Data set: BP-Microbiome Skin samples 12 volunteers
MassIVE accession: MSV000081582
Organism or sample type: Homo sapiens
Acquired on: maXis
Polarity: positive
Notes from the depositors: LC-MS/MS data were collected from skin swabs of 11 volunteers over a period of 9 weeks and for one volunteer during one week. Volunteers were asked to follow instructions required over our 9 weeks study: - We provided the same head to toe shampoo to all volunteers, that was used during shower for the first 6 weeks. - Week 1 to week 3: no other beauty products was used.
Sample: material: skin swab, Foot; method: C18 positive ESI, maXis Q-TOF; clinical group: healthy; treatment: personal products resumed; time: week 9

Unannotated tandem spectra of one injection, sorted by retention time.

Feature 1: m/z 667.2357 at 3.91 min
81.067 <0.395> 99.066 <0.555> 125.089 <0.386> 126.058 <0.386> 141.087 <0.370> 151.039 <0.471> 167.111 <0.504> 192.077 <0.386> 216.139 <0.555> 222.059 <0.370> 249.191 <0.487> 250.096 <0.462> 288.123 <0.605> 309.175 <0.412> 321.142 <0.454> 333.020 <0.546> 334.207 <0.378> 350.214 <0.386> 386.135 <0.462> 391.132 <0.571> 415.263 <0.420> 425.251 <0.437> 440.141 <0.739> 467.659 <0.412> 509.108 <0.395> 529.287 <0.370> 665.351 <0.428> 667.237 <1.000>

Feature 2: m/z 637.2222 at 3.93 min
84.042 <0.293> 85.064 <0.276> 93.065 <0.260> 103.053 <0.392> 112.098 <0.304> 145.063 <0.381> 191.034 <0.321> 195.061 <0.354> 221.083 <0.287> 230.054 <0.282> 249.100 <0.260> 297.117 <0.321> 326.960 <0.326> 328.158 <0.254> 359.132 <0.287> 392.249 <0.409> 399.189 <0.293> 437.225 <0.293> 440.134 <0.718> 441.126 <0.332> 481.958 <0.260> 568.482 <0.287> 589.369 <0.271> 589.880 <0.271> 603.360 <0.287> 635.240 <0.326> 635.416 <0.265> 637.226 <1.000>

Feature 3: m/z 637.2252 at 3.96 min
97.107 <0.909> 123.043 <0.818> 181.051 <0.623> 221.142 <0.636> 251.100 <0.675> 264.973 <0.585> 277.045 <0.935> 284.101 <0.662> 298.771 <0.585> 313.116 <0.585> 338.118 <0.792> 350.880 <0.597> 351.167 <0.571> 351.249 <0.597> 353.096 <0.571> 362.050 <0.585> 363.208 <0.883> 378.118 <0.688> 473.221 <0.662> 512.235 <0.649> 519.291 <0.597> 533.811 <0.792> 550.217 <0.623> 564.796 <0.753> 593.309 <0.623> 617.198 <1.000> 635.319 <0.987> 635.384 <0.740>

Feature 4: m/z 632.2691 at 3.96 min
111.082 <0.539> 153.052 <0.504> 165.092 <0.402> 167.065 <0.709> 179.069 <0.444> 191.069 <1.000> 192.088 <0.615> 195.064 <0.436> 203.085 <0.632> 206.088 <0.496> 221.115 <0.453> 225.085 <0.487> 229.088 <0.427> 239.094 <0.461> 245.082 <0.496> 271.092 <0.504> 279.097 <0.402> 299.101 <0.461> 301.085 <0.410> 390.248 <0.444> 399.741 <0.487> 417.154 <0.632> 444.175 <0.453> 577.318 <0.453> 580.374 <0.632> 609.710 <0.632> 629.243 <0.470> 629.276 <0.735>

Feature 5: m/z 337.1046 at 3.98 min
80.949 <0.722> 89.061 <0.959> 109.065 <0.583> 113.056 <0.597> 123.078 <0.222> 163.075 <0.777> 167.070 <0.569> 177.053 <0.583> 201.996 <0.083> 211.078 <0.514> 213.046 <0.472> 222.139 <0.444> 225.127 <0.181> 234.776 <0.514> 237.048 <0.514> 240.232 <0.500> 261.185 <0.764> 285.010 <1.000> 285.174 <0.528> 294.911 <0.722> 298.128 <0.972> 319.228 <0.694> 321.134 <0.681> 321.184 <0.847> 335.182 <0.514>

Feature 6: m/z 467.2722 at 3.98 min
109.023 <0.249> 113.060 <0.294> 116.068 <0.254> 139.047 <0.335> 140.067 <0.284> 162.013 <0.249> 207.065 <0.279> 209.150 <0.234> 215.129 <0.234> 244.115 <0.239> 245.138 <0.254> 247.090 <0.305> 249.056 <0.234> 254.139 <0.340> 266.052 <0.249> 294.153 <0.310> 315.178 <0.244> 341.184 <0.284> 359.143 <0.274> 388.126 <0.294> 416.248 <0.264> 427.160 <0.305> 428.994 <0.259> 431.245 <0.279> 431.282 <0.239> 449.166 <0.249> 449.246 <0.289> 467.274 <1.000>

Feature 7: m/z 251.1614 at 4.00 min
101.064 <0.198> 127.002 <0.019> 127.114 <0.160> 137.062 <0.219> 170.046 <0.151> 179.067 <0.122> 191.101 <0.201> 211.101 <0.191> 217.157 <0.144> 229.105 <0.160> 235.132 <0.154> 251.163 <1.000>

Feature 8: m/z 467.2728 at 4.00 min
125.053 <0.304> 137.094 <0.298> 145.106 <0.453> 156.107 <0.329> 165.090 <0.360> 185.129 <0.329> 205.110 <0.360> 212.171 <0.354> 227.126 <0.311> 251.062 <0.323> 251.124 <0.354> 265.142 <0.379> 268.203 <0.286> 270.176 <0.311> 279.057 <0.366> 280.108 <0.298> 281.320 <0.373> 291.113 <0.298> 327.100 <0.286> 349.166 <0.286> 363.181 <0.311> 397.237 <0.348> 431.245 <0.553> 432.232 <0.571> 450.241 <0.329> 451.330 <0.354> 452.222 <0.292> 467.276 <1.000>

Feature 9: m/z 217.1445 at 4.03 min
93.071 <0.866> 125.096 <0.985> 150.949 <0.418> 159.031 <0.537> 163.113 <0.985> 179.003 <0.418> 181.124 <0.672> 187.074 <1.000> 199.040 <0.701> 199.136 <0.492> 201.079 <0.851> 217.147 <0.881>

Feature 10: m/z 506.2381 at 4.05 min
108.120 <0.169> 109.859 <0.157> 153.133 <0.181> 161.061 <0.178> 163.078 <0.172> 165.061 <0.199> 170.069 <0.163> 180.936 <0.172> 210.083 <0.166> 235.096 <0.160> 242.044 <0.163> 268.105 <0.175> 281.146 <0.181> 301.160 <0.172> 309.146 <1.000> 310.152 <0.292> 342.912 <0.217> 375.221 <0.166> 399.133 <0.208> 417.092 <0.157> 432.265 <0.214> 450.330 <0.157> 452.446 <0.199> 455.173 <0.154> 471.197 <0.169> 474.225 <0.169> 489.167 <0.157> 504.293 <0.217>

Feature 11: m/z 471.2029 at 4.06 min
93.067 <0.241> 133.064 <0.204> 137.025 <0.233> 137.064 <0.233> 147.119 <0.212> 157.102 <0.212> 157.124 <0.220> 160.879 <0.249> 162.067 <0.224> 162.213 <0.204> 165.054 <0.200> 167.075 <0.261> 192.968 <0.249> 193.089 <0.216> 230.087 <0.290> 232.052 <0.265> 255.106 <0.331> 281.136 <0.261> 287.175 <0.216> 309.146 <1.000> 310.148 <0.375> 313.162 <0.204> 331.273 <0.229> 334.229 <0.204> 391.214 <0.233> 415.157 <0.229> 454.359 <0.200> 471.205 <0.445>

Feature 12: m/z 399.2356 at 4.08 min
99.046 <0.655> 113.060 <0.469> 125.062 <0.425> 144.116 <0.531> 148.074 <0.531> 159.117 <0.549> 165.092 <0.531> 187.153 <0.407> 193.123 <0.416> 202.092 <0.584> 227.130 <0.469> 249.050 <0.407> 253.044 <0.513> 257.136 <0.664> 281.170 <0.425> 285.151 <0.434> 303.147 <0.469> 330.102 <0.513> 333.169 <0.460> 342.060 <0.805> 360.255 <0.425> 364.247 <0.451> 365.201 <0.460> 365.276 <0.425> 367.212 <0.478> 383.156 <0.504> 397.218 <0.496> 399.237 <1.000>

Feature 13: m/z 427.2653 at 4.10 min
93.073 <0.226> 102.090 <0.213> 123.078 <0.217> 129.053 <0.270> 153.096 <0.252> 158.105 <0.248> 162.099 <0.261> 165.097 <0.209> 208.071 <0.257> 221.148 <0.213> 224.138 <0.204> 227.151 <0.274> 241.102 <0.248> 260.170 <0.300> 264.091 <0.261> 265.103 <0.204> 275.103 <0.187> 290.171 <0.226> 315.231 <0.230> 338.122 <0.244> 366.877 <0.187> 375.213 <0.209> 380.724 <0.187> 391.206 <0.187> 394.189 <0.191> 411.266 <0.222> 411.992 <0.235> 427.267 <1.000>

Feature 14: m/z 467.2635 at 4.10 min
99.080 <0.341> 107.025 <0.434> 115.085 <0.380> 121.050 <0.512> 133.067 <0.527> 133.090 <0.341> 205.156 <0.372> 246.141 <0.442> 248.207 <0.457> 251.129 <0.457> 265.180 <0.349> 269.060 <0.698> 291.191 <0.403> 295.143 <0.403> 297.155 <0.496> 349.210 <0.380> 371.146 <0.395> 398.919 <0.341> 400.199 <0.372> 405.249 <0.450> 414.248 <0.403> 431.245 <0.729> 436.151 <0.473> 449.213 <0.372> 450.330 <0.395> 465.152 <0.357> 465.249 <0.636> 467.262 <1.000>

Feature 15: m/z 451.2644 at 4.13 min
123.114 <0.456> 139.113 <0.568> 185.127 <0.384> 193.087 <0.512> 213.110 <0.368> 217.140 <0.376> 243.168 <0.616> 244.099 <0.560> 245.110 <0.368> 245.133 <0.776> 264.126 <0.352> 285.070 <0.384> 285.100 <0.360> 333.935 <0.440> 334.898 <0.496> 335.178 <0.408> 337.161 <0.512> 356.244 <0.480> 358.153 <0.376> 360.255 <0.592> 366.135 <0.472> 387.218 <0.448> 395.200 <0.360> 415.228 <1.000> 425.034 <0.360> 433.245 <0.464> 447.121 <0.360> 449.246 <0.360>

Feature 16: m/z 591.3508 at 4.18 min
123.043 <0.234> 135.089 <0.167> 144.114 <0.211> 177.106 <0.211> 182.056 <0.254> 186.998 <0.221> 191.088 <0.194> 207.100 <0.164> 219.027 <0.201> 223.246 <0.167> 233.125 <0.221> 234.067 <0.217> 267.100 <0.167> 277.141 <0.187> 277.181 <0.191> 278.191 <1.000> 279.193 <0.354> 280.200 <0.187> 307.102 <0.187> 315.266 <0.167> 337.110 <0.184> 356.237 <0.191> 377.218 <0.207> 463.194 <0.187> 474.290 <0.174> 480.048 <0.167> 487.297 <0.201> 589.432 <0.174>

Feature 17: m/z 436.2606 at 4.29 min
151.110 <0.802> 157.082 <0.579> 161.978 <0.711> 165.089 <0.605> 167.072 <0.724> 171.118 <0.881> 179.107 <0.763> 181.046 <0.855> 189.080 <0.934> 191.111 <0.855> 211.098 <0.697> 227.136 <0.829> 236.100 <0.605> 287.121 <0.579> 294.139 <0.737> 315.149 <0.776> 319.167 <0.974> 352.875 <0.711> 361.153 <0.711> 361.199 <0.855> 364.254 <0.605> 367.025 <0.579> 375.208 <0.592> 382.219 <0.776> 383.212 <0.921> 403.203 <0.842> 414.688 <1.000> 419.238 <0.644>

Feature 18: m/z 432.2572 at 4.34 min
95.088 <0.500> 97.066 <0.384> 116.120 <0.598> 119.080 <0.527> 131.089 <0.616> 167.070 <0.571> 183.138 <0.598> 193.084 <0.455> 200.082 <0.393> 209.119 <1.000> 210.160 <0.393> 233.125 <0.375> 249.153 <0.366> 335.193 <0.375> 349.140 <0.447> 351.189 <0.455> 356.169 <0.375> 359.214 <0.428> 367.117 <0.571> 371.230 <0.491> 377.230 <0.428> 377.264 <0.384> 379.213 <0.428> 396.125 <0.428> 397.233 <0.402> 397.281 <0.679> 414.255 <0.375> 430.279 <0.447>

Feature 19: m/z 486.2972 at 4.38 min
111.048 <0.692> 123.043 <0.453> 157.112 <0.419> 165.092 <0.470> 177.127 <0.419> 183.085 <0.436> 199.144 <0.359> 217.115 <0.376> 227.124 <0.393> 261.146 <0.410> 273.158 <0.419> 274.151 <0.376> 283.073 <0.393> 297.185 <0.419> 318.018 <0.385> 321.202 <0.376> 326.202 <0.385> 382.293 <0.402> 411.234 <0.436> 413.272 <0.487> 451.309 <0.461> 467.349 <0.393> 471.156 <0.419> 471.267 <1.000> 483.246 <0.461> 484.159 <0.359> 484.242 <0.436> 484.347 <0.359>

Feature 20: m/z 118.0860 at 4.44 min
116.963 <0.178> 118.087 <1.000> 118.160 <0.038>

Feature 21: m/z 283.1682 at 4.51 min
107.049 <1.000> 115.090 <0.178> 115.109 <0.362> 135.116 <0.270> 190.129 <0.233> 216.935 <0.233> 241.083 <0.068> 254.247 <0.209> 269.122 <0.196>

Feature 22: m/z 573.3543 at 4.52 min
111.069 <0.550> 117.084 <0.465> 125.100 <0.527> 133.082 <0.419> 140.067 <0.426> 145.106 <0.512> 149.101 <0.411> 155.098 <0.558> 177.110 <1.000> 179.107 <0.442> 192.107 <0.512> 215.185 <0.419> 221.137 <0.706> 236.127 <0.473> 245.026 <0.558> 263.151 <0.403> 269.180 <0.457> 273.105 <0.535> 295.686 <0.542> 309.189 <0.450> 318.202 <0.589> 321.962 <0.504> 357.123 <0.450> 381.229 <0.395> 539.327 <0.442> 558.365 <0.403> 571.267 <0.457> 571.339 <0.473>

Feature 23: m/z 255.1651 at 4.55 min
83.086 <0.481> 133.085 <0.372> 153.129 <0.349> 163.075 <1.000> 172.118 <0.302> 181.965 <0.171> 184.972 <0.488> 195.100 <0.341> 213.081 <0.264> 215.004 <0.457> 220.144 <0.333> 221.198 <0.271> 236.161 <0.380> 237.137 <0.496> 237.217 <0.318> 239.139 <0.233> 239.148 <0.155> 240.128 <0.535> 240.155 <0.372> 250.926 <0.434>

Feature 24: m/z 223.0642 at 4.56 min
97.994 <0.232> 100.050 <0.270> 107.077 <0.223> 111.002 <0.299> 121.099 <0.185> 165.131 <0.204> 190.999 <0.223> 202.107 <0.237> 207.032 <0.479> 209.011 <0.180> 223.065 <1.000>

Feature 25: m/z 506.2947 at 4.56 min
98.107 <0.541> 109.063 <0.478> 167.088 <0.441> 175.109 <0.514> 183.087 <0.622> 189.103 <0.729> 191.150 <0.450> 195.123 <0.729> 204.081 <0.450> 227.131 <0.712> 231.135 <0.585> 245.133 <0.504> 247.165 <0.496> 253.142 <0.441> 259.152 <0.577> 261.114 <0.441> 288.005 <0.541> 295.693 <0.532> 303.192 <0.441> 368.925 <0.532> 408.232 <0.469> 423.675 <0.613> 453.247 <0.685> 471.256 <1.000> 487.275 <0.549> 494.215 <0.496> 504.300 <0.577> 506.288 <0.487>

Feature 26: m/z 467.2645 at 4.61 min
83.023 <0.491> 133.088 <0.723> 140.068 <1.000> 145.099 <0.357> 159.082 <0.473> 161.058 <0.455> 161.129 <0.527> 173.126 <0.447> 185.091 <0.464> 208.111 <0.348> 230.070 <0.339> 232.131 <0.643> 242.930 <0.464> 243.144 <0.402> 263.158 <0.544> 278.991 <0.339> 287.758 <0.402> 290.134 <0.447> 309.186 <0.348> 359.113 <0.393> 426.199 <0.393> 433.252 <0.509> 434.297 <0.375> 435.313 <0.536> 447.239 <0.402> 454.266 <0.348> 465.238 <0.491> 465.303 <0.652>

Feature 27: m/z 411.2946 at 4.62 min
80.951 <0.537> 125.129 <0.793> 135.040 <0.646> 140.083 <0.671> 147.120 <1.000> 154.101 <0.585> 165.087 <0.598> 167.067 <0.878> 167.142 <0.610> 178.100 <0.939> 179.109 <0.610> 183.139 <0.671> 187.150 <0.780> 209.113 <0.537> 223.133 <0.707> 237.179 <0.610> 309.850 <0.744> 311.192 <0.671> 324.077 <0.683> 331.223 <0.561> 354.247 <0.598> 361.241 <0.585> 375.252 <0.585> 380.178 <0.720> 385.190 <0.500> 386.913 <0.561> 409.210 <0.573> 409.283 <0.622>

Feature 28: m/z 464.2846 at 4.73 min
83.052 <0.495> 99.066 <0.577> 133.063 <0.887> 133.083 <0.495> 137.099 <0.701> 149.060 <0.516> 156.064 <0.752> 169.046 <0.505> 211.124 <0.587> 227.128 <0.454> 237.109 <0.361> 239.939 <0.619> 248.103 <0.495> 269.118 <0.587> 278.214 <0.443> 297.130 <0.629> 311.104 <0.598> 335.218 <0.567> 338.304 <0.485> 341.100 <0.402> 347.207 <0.670> 365.283 <0.516> 399.276 <0.423> 411.234 <0.433> 427.266 <0.474> 429.248 <1.000> 443.291 <0.454> 455.236 <0.587>

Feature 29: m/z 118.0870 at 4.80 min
99.004 <0.146> 118.086 <1.000>

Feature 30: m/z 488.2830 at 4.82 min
171.100 <0.524> 181.065 <0.486> 189.116 <0.590> 193.051 <0.714> 209.124 <0.619> 212.133 <0.438> 227.124 <1.000> 228.162 <0.571> 230.160 <0.457> 239.124 <0.476> 241.078 <0.524> 245.144 <0.895> 246.146 <0.476> 265.009 <0.609> 267.165 <0.486> 283.153 <0.514> 331.161 <0.638> 358.175 <0.495> 389.219 <0.457> 389.270 <0.467> 396.168 <0.628> 431.175 <0.524> 435.225 <0.476> 437.235 <0.448> 442.171 <0.448> 453.248 <0.533> 454.330 <0.695> 471.340 <0.457>

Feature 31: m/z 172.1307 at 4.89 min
90.903 <0.617> 114.096 <0.493> 132.101 <0.658> 137.092 <0.767> 153.076 <0.891> 155.108 <1.000> 156.094 <0.795>

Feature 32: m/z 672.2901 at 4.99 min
119.093 <0.193> 122.094 <0.213> 172.079 <0.201> 187.093 <0.257> 209.119 <0.237> 211.046 <0.269> 216.914 <0.233> 240.094 <0.257> 253.284 <0.193> 280.271 <0.193> 288.924 <0.201> 295.201 <0.249> 307.203 <0.241> 310.203 <0.253> 345.162 <0.225> 355.157 <0.205> 357.160 <0.201> 359.230 <0.201> 390.197 <0.241> 413.244 <0.229> 455.186 <0.201> 492.303 <0.201> 495.320 <0.225> 607.297 <0.213> 616.300 <0.213> 669.266 <0.217> 670.288 <0.205> 672.290 <1.000>

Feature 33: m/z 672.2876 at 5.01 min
126.103 <0.341> 140.071 <0.264> 265.086 <0.253> 275.208 <0.428> 277.952 <0.330> 289.156 <0.291> 298.273 <0.390> 303.074 <0.308> 307.095 <0.280> 316.283 <0.346> 323.072 <0.280> 325.169 <0.341> 326.112 <0.264> 338.271 <0.280> 345.088 <0.253> 357.202 <0.319> 358.205 <0.297> 359.218 <0.308> 361.188 <0.379> 386.975 <0.275> 405.113 <0.374> 433.216 <0.297> 469.970 <0.297> 483.805 <0.264> 488.104 <0.297> 618.241 <0.291> 646.125 <0.269> 672.294 <1.000>

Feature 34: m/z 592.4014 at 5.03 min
147.018 <0.337> 183.114 <0.325> 187.161 <0.308> 221.115 <0.379> 227.130 <1.000> 229.139 <0.367> 230.145 <0.308> 247.149 <0.314> 263.155 <0.361> 263.987 <0.432> 274.184 <0.314> 275.195 <0.314> 277.230 <0.609> 333.016 <0.320> 334.229 <0.402> 351.849 <0.343> 370.254 <0.343> 387.198 <0.361> 399.241 <0.373> 422.995 <0.337> 435.271 <0.461> 439.273 <0.681> 440.273 <0.379> 444.980 <0.343> 463.301 <0.308> 521.331 <0.320> 555.147 <0.320> 576.334 <0.361>

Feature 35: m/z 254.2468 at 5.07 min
81.073 <0.450> 85.031 <0.406> 87.041 <0.306> 117.093 <0.325> 133.061 <0.119> 138.151 <0.038> 145.106 <0.238> 153.094 <0.475> 163.072 <0.375> 196.179 <0.175> 199.043 <0.125> 226.023 <0.206> 227.136 <0.369> 228.126 <0.381> 233.025 <0.262> 234.931 <0.038> 239.159 <0.344> 239.189 <0.356> 245.882 <0.112> 254.248 <1.000>

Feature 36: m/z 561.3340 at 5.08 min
108.050 <0.353> 139.113 <0.375> 157.089 <0.434> 165.128 <0.331> 177.085 <0.471> 189.113 <0.353> 218.105 <0.331> 227.125 <0.412> 230.148 <0.412> 245.131 <0.390> 249.110 <0.478> 277.214 <0.419> 299.152 <0.331> 369.249 <0.375> 373.221 <1.000> 374.224 <0.500> 377.199 <0.375> 387.218 <0.323> 393.242 <0.338> 398.249 <0.353> 425.362 <0.338> 445.269 <0.522> 481.251 <0.338> 523.308 <0.368> 539.216 <0.338> 545.319 <0.419> 554.305 <0.441> 561.337 <0.809>

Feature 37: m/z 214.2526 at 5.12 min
85.064 <0.117> 214.252 <1.000>

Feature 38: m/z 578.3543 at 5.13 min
135.084 <0.521> 161.101 <0.521> 167.067 <0.444> 193.081 <0.385> 213.107 <0.504> 223.079 <0.470> 223.136 <0.444> 227.124 <0.453> 245.137 <0.410> 265.148 <0.487> 297.218 <0.530> 301.146 <0.427> 306.211 <0.479> 319.132 <0.402> 319.180 <0.367> 335.207 <0.367> 338.169 <0.402> 349.199 <0.385> 371.230 <0.436> 388.725 <0.410> 425.099 <0.513> 501.266 <0.367> 511.052 <0.393> 524.327 <0.376> 542.346 <0.376> 543.313 <1.000> 559.338 <0.453> 563.317 <0.769>

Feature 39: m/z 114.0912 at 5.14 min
114.091 <1.000>

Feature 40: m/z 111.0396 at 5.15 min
88.021 <0.156> 91.030 <0.896> 97.030 <1.000> 98.977 <0.260> 99.012 <0.987> 99.942 <0.156>

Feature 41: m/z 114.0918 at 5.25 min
113.022 <0.104> 113.073 <0.106> 114.064 <0.084> 114.091 <1.000>

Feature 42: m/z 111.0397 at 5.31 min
90.528 <0.373> 97.029 <0.514> 97.996 <0.310> 98.511 <0.753> 99.012 <0.493> 99.531 <1.000> 107.517 <0.486>

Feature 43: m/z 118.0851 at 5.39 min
117.797 <0.226> 118.088 <1.000>

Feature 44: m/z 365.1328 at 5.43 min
128.070 <0.156> 133.102 <0.177> 145.049 <0.184> 146.056 <0.049> 211.130 <0.152> 219.213 <0.134> 239.128 <0.367> 241.133 <0.085> 257.145 <0.184> 257.184 <0.156> 258.152 <0.261> 264.197 <0.152> 275.154 <1.000> 276.153 <0.148> 277.198 <0.177> 302.016 <0.134> 305.047 <0.039> 311.265 <0.201> 318.298 <0.071> 322.236 <0.138> 328.274 <0.131> 329.273 <0.194> 347.125 <0.106> 347.222 <0.120> 347.404 <0.177> 349.244 <0.240> 363.136 <0.124> 365.132 <0.820>

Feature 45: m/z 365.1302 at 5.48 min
120.082 <0.129> 127.082 <0.161> 151.098 <0.153> 163.060 <0.111> 177.125 <0.121> 183.122 <0.127> 190.115 <0.153> 233.070 <0.127> 237.221 <0.121> 239.133 <0.164> 239.139 <0.145> 240.131 <0.145> 241.123 <0.111> 257.142 <0.362> 275.152 <0.615> 275.238 <0.106> 287.236 <0.129> 292.832 <0.174> 293.154 <0.156> 300.154 <0.145> 311.258 <0.113> 329.277 <0.142> 331.248 <0.108> 347.117 <0.132> 347.218 <0.153> 347.316 <0.106> 363.216 <0.119> 365.127 <1.000>

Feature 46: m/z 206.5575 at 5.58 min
105.034 <1.000> 179.004 <0.361> 180.002 <0.319> 180.146 <0.271> 191.164 <0.312> 195.050 <0.521> 197.017 <0.292> 204.047 <0.111>

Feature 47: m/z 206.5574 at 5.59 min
105.033 <0.783> 160.990 <0.520> 178.994 <0.372> 195.050 <0.488> 197.013 <0.814> 198.021 <0.403> 204.054 <1.000>

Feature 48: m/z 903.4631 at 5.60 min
120.957 <0.053> 181.118 <0.082> 189.162 <0.066> 227.118 <0.058> 241.087 <0.069> 285.064 <0.069> 290.152 <0.058> 302.222 <0.067> 306.175 <0.085> 337.106 <1.000> 337.815 <0.059> 338.106 <0.302> 339.107 <0.097> 339.135 <0.063> 339.208 <0.054> 342.405 <0.062> 371.093 <0.136> 388.240 <0.063> 389.115 <0.054> 409.173 <0.064> 451.022 <0.088> 469.048 <0.167> 470.061 <0.055> 527.254 <0.057> 592.297 <0.055> 593.420 <0.060> 619.219 <0.402> 620.228 <0.122>

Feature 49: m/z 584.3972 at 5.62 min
99.046 <0.269> 125.096 <0.335> 163.113 <0.288> 176.079 <0.292> 183.128 <0.222> 223.100 <0.241> 227.135 <0.241> 238.154 <0.274> 251.075 <0.302> 259.142 <0.292> 267.165 <0.236> 267.318 <0.260> 272.170 <0.269> 272.249 <0.274> 279.180 <0.222> 283.277 <0.292> 284.187 <1.000> 284.225 <0.222> 285.187 <0.335> 285.221 <0.448> 286.202 <0.368> 295.198 <0.255> 301.222 <0.231> 349.229 <0.255> 397.277 <0.274> 423.241 <0.217> 552.373 <0.222> 581.322 <0.330>

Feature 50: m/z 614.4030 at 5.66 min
87.033 <0.494> 125.096 <0.337> 149.060 <0.387> 153.091 <0.375> 211.127 <0.400> 221.151 <0.312> 252.271 <0.406> 282.281 <0.931> 283.291 <0.281> 284.196 <0.300> 299.201 <0.337> 300.285 <1.000> 301.160 <0.288> 311.220 <0.288> 319.225 <0.300> 337.103 <0.306> 337.128 <0.288> 338.111 <0.319> 381.128 <0.356> 416.102 <0.300> 425.247 <0.356> 453.246 <0.294> 500.297 <0.325> 501.258 <0.306> 543.347 <0.306> 561.333 <0.319> 594.404 <0.337> 595.349 <0.319>

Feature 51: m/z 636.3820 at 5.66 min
113.058 <0.496> 149.128 <0.368> 216.873 <0.744> 220.941 <0.448> 229.214 <0.464> 237.081 <0.368> 249.107 <0.408> 308.173 <0.368> 321.184 <0.512> 325.288 <0.568> 327.187 <0.544> 329.164 <0.488> 333.169 <0.400> 337.100 <1.000> 338.105 <0.640> 353.154 <0.576> 354.131 <0.408> 367.167 <0.432> 392.131 <0.368> 396.165 <0.456> 405.149 <0.360> 425.296 <0.384> 465.178 <0.384> 593.018 <0.376> 602.335 <0.368> 603.389 <0.376> 626.807 <0.392> 633.391 <0.544>
